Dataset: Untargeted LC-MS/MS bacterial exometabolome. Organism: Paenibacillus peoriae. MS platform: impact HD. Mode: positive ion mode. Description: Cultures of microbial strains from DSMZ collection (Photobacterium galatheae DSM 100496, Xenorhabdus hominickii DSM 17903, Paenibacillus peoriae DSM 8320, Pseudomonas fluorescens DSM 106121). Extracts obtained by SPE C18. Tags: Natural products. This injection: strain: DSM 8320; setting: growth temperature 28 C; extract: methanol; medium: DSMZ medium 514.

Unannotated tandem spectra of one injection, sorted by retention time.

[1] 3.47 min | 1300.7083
M/Z;Relative
1300.707;0.60
1072.606;0.09
1071.602;0.12
1002.521;0.07
1001.521;0.09
839.451;0.16
838.451;0.36
707.376;0.06
610.340;0.06
609.339;0.13
596.322;0.08
595.323;0.32
594.324;1.00
463.249;0.08
366.206;0.09
365.207;0.27
337.215;0.07
300.176;0.13

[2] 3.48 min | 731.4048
M/Z;Relative
731.407;0.09
674.372;0.05
673.872;0.05
607.320;0.05
530.279;0.04
494.232;0.04
431.206;0.11
326.193;0.10
316.171;0.08
251.129;0.04
217.057;0.05
216.117;0.05
215.114;0.45
211.119;0.12
188.119;0.11
187.115;1.00
183.120;0.08
116.030;0.24

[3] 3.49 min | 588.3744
M/Z;Relative
588.376;0.26
471.292;0.19
443.296;0.12
441.300;0.18
359.204;0.12
358.201;0.54
324.214;0.16
246.110;0.15
245.106;1.00
231.147;0.18
217.109;0.60
212.122;0.09
211.118;0.55
199.153;0.09
183.119;0.50
120.041;0.22
86.049;0.22
70.013;0.11

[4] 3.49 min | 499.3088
M/Z;Relative
328.177;0.55
327.676;1.00
314.180;0.18
313.678;0.60
313.179;0.14
279.144;0.16
265.147;0.66
256.155;0.21
239.130;0.23
231.148;0.68
211.119;0.31
187.115;0.88
183.120;0.44
155.048;0.18
143.081;0.15
118.045;0.16
86.049;0.96
70.013;0.39

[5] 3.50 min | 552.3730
M/Z;Relative
552.374;0.13
342.227;0.06
325.216;0.04
324.214;0.13
306.204;0.04
230.135;0.17
229.131;1.00
212.122;0.07
211.118;0.56
184.120;0.05
183.120;0.39
136.040;0.05
129.064;0.04
126.015;0.04
120.040;0.06
110.029;0.03
86.048;0.07
70.013;0.14

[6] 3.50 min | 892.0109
M/Z;Relative
892.012;0.76
827.467;0.37
826.463;0.86
778.420;0.24
769.440;0.38
648.342;0.34
647.340;1.00
619.350;0.26
573.313;0.25
568.336;0.33
534.252;0.31
518.296;0.48
421.165;0.39
292.110;0.79
258.087;0.32
227.151;0.95
199.152;0.40
136.038;0.57

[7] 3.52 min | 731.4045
M/Z;Relative
731.406;0.07
673.871;0.05
607.318;0.06
530.278;0.05
431.206;0.10
326.193;0.10
316.171;0.09
251.130;0.04
229.130;0.05
217.057;0.05
216.117;0.05
215.114;0.42
211.118;0.12
188.118;0.12
187.115;1.00
183.120;0.07
116.029;0.24
110.029;0.05

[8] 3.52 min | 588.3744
M/Z;Relative
588.375;0.24
471.290;0.19
443.296;0.12
441.300;0.18
359.202;0.10
358.200;0.46
324.214;0.18
246.109;0.16
245.106;1.00
231.147;0.19
218.111;0.10
217.109;0.59
211.119;0.60
199.153;0.11
183.120;0.44
120.041;0.22
86.049;0.21
70.013;0.12

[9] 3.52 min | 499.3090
M/Z;Relative
370.224;0.22
335.221;0.18
328.175;0.34
327.675;0.83
314.181;0.26
313.678;0.76
265.146;0.46
240.134;0.25
239.129;0.37
231.147;0.78
211.119;0.25
187.117;0.76
183.120;0.41
155.047;0.23
120.040;0.30
110.028;0.29
86.049;1.00
70.013;0.43

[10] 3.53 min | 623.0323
M/Z;Relative
623.032;1.00
558.015;0.25
541.004;0.10
540.003;0.76
477.984;0.30
475.989;0.18
457.974;0.04
455.980;0.15
415.962;0.09
413.967;0.10
393.959;0.14
353.943;0.05
351.945;0.07
331.938;0.09
289.926;0.04

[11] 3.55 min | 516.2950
M/Z;Relative
464.263;0.09
463.264;0.35
462.261;1.00
338.243;0.18
337.239;0.63
319.227;0.25
241.172;0.07
229.135;0.07
227.155;0.12
227.119;0.25
213.139;0.14
211.122;0.07
209.107;0.15
208.037;0.22
199.121;0.14
185.103;0.07
159.084;0.10
125.983;0.33

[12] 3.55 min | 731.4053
M/Z;Relative
607.323;0.07
576.349;0.05
530.278;0.07
462.262;0.08
431.207;0.13
413.193;0.05
326.192;0.11
316.170;0.09
263.120;0.07
229.131;0.05
216.117;0.07
215.114;0.46
211.118;0.17
188.119;0.15
187.115;1.00
183.119;0.08
116.029;0.24
110.030;0.06

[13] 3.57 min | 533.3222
M/Z;Relative
484.244;0.05
481.278;0.03
480.273;0.11
464.261;0.08
463.264;0.31
462.261;1.00
413.257;0.04
338.242;0.10
337.239;0.39
319.226;0.12
227.156;0.05
227.119;0.08
213.138;0.05
209.106;0.04
208.037;0.08
199.121;0.04
147.968;0.06
125.983;0.11

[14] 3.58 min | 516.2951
M/Z;Relative
464.263;0.09
463.265;0.31
462.261;1.00
338.243;0.21
337.239;0.68
320.230;0.07
319.227;0.26
241.173;0.08
227.155;0.12
227.119;0.27
213.138;0.15
211.123;0.07
209.106;0.12
208.038;0.23
199.121;0.14
185.103;0.07
159.084;0.10
125.983;0.33

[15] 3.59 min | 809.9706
M/Z;Relative
638.351;0.04
459.254;0.03
362.187;0.03
361.183;0.21
360.180;1.00
264.122;0.03
263.119;0.20
200.112;0.04

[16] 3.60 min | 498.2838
M/Z;Relative
463.264;0.31
462.262;1.00
338.242;0.18
337.240;0.86
319.226;0.29
229.134;0.21
227.153;0.19
227.119;0.57
223.124;0.13
213.138;0.26
211.121;0.14
209.106;0.26
208.037;0.26
199.119;0.27
185.104;0.17
159.083;0.16
145.064;0.13
125.983;0.55

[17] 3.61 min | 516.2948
M/Z;Relative
464.264;0.08
463.265;0.31
462.261;1.00
338.242;0.17
337.239;0.68
320.230;0.07
319.228;0.28
241.173;0.09
227.155;0.10
227.119;0.26
213.138;0.16
211.123;0.07
209.107;0.15
208.038;0.23
199.121;0.15
185.103;0.07
159.084;0.10
125.983;0.35

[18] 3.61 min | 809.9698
M/Z;Relative
638.351;0.04
459.254;0.04
362.184;0.03
361.183;0.22
360.180;1.00
264.122;0.04
263.119;0.22
228.111;0.03
200.112;0.04

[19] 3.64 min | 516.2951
M/Z;Relative
464.263;0.08
463.265;0.33
462.262;1.00
338.242;0.19
337.239;0.68
320.230;0.08
319.227;0.26
241.173;0.07
227.155;0.12
227.120;0.26
213.139;0.18
211.123;0.06
209.107;0.13
208.038;0.22
199.121;0.12
185.104;0.06
159.084;0.09
125.983;0.37

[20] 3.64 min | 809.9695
M/Z;Relative
638.347;0.04
459.254;0.04
362.184;0.04
361.183;0.25
360.179;1.00
264.123;0.04
263.119;0.19
200.112;0.05

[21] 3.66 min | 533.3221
M/Z;Relative
502.254;0.04
484.241;0.05
480.273;0.11
464.265;0.07
463.264;0.33
462.261;1.00
338.243;0.10
337.239;0.39
319.228;0.12
241.172;0.04
229.133;0.05
227.119;0.10
213.137;0.04
208.037;0.09
159.083;0.04
147.968;0.08
125.983;0.10
110.029;0.03

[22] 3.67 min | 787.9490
M/Z;Relative
787.949;0.17
607.321;0.07
439.285;0.08
431.205;0.10
326.193;0.14
316.172;0.07
310.197;0.22
230.135;0.14
229.131;1.00
216.117;0.07
215.114;0.52
211.119;0.13
197.101;0.12
188.118;0.07
187.115;0.69
183.120;0.08
116.030;0.16
86.049;0.14

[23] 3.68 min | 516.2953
M/Z;Relative
464.270;0.14
463.264;0.34
462.262;1.00
338.242;0.13
337.239;0.66
319.229;0.26
241.173;0.09
228.125;0.07
227.155;0.11
227.119;0.23
213.139;0.15
211.122;0.08
209.106;0.21
208.037;0.20
199.119;0.20
161.102;0.07
159.083;0.09
125.983;0.39

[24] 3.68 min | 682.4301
M/Z;Relative
567.847;0.31
567.346;0.34
511.302;0.46
510.800;0.82
462.268;0.32
461.263;0.30
441.300;0.33
405.218;0.24
360.178;0.21
324.214;0.29
270.161;0.23
231.146;0.94
213.135;0.45
211.119;0.55
185.136;1.00
183.121;0.29
86.049;0.67
70.013;0.21

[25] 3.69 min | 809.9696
M/Z;Relative
807.919;0.04
807.421;0.09
806.927;0.06
638.349;0.06
459.254;0.04
362.183;0.04
361.183;0.25
360.180;1.00
263.118;0.28
229.134;0.05
228.113;0.03
200.112;0.04
197.100;0.04

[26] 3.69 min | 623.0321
M/Z;Relative
623.031;1.00
558.014;0.22
541.004;0.07
540.004;0.75
478.978;0.04
477.983;0.31
475.987;0.17
457.977;0.04
455.980;0.13
415.965;0.10
413.968;0.12
393.959;0.13
351.948;0.04
331.941;0.06
289.927;0.04

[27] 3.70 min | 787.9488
M/Z;Relative
787.949;0.08
607.318;0.05
530.279;0.05
439.284;0.06
431.205;0.09
316.172;0.06
310.197;0.06
230.134;0.15
229.131;1.00
215.114;0.36
211.118;0.07
197.101;0.04
188.118;0.07
187.115;0.64
183.121;0.05
116.029;0.06
86.049;0.05
70.013;0.04

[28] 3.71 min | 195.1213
M/Z;Relative
195.121;0.25
177.107;0.03
165.068;0.03
153.068;0.20
150.935;0.07
135.055;0.08
132.919;0.04
112.054;0.06
111.050;1.00
96.023;0.21
95.015;0.12
68.993;0.08

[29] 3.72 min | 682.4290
M/Z;Relative
567.844;0.25
567.345;0.44
511.303;0.48
510.799;0.72
461.765;0.25
461.265;0.24
441.300;0.46
404.718;0.39
360.181;0.56
324.213;0.30
232.149;0.22
231.147;0.74
229.133;0.42
213.135;0.48
211.117;0.39
185.136;1.00
183.118;0.43
86.049;0.39

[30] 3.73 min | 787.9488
M/Z;Relative
787.951;0.05
607.319;0.05
439.281;0.05
431.203;0.08
316.171;0.07
310.198;0.05
230.133;0.16
229.131;1.00
216.120;0.04
215.113;0.27
211.118;0.06
197.099;0.05
188.117;0.06
187.115;0.53
183.118;0.05
116.031;0.04
86.049;0.06
70.013;0.06
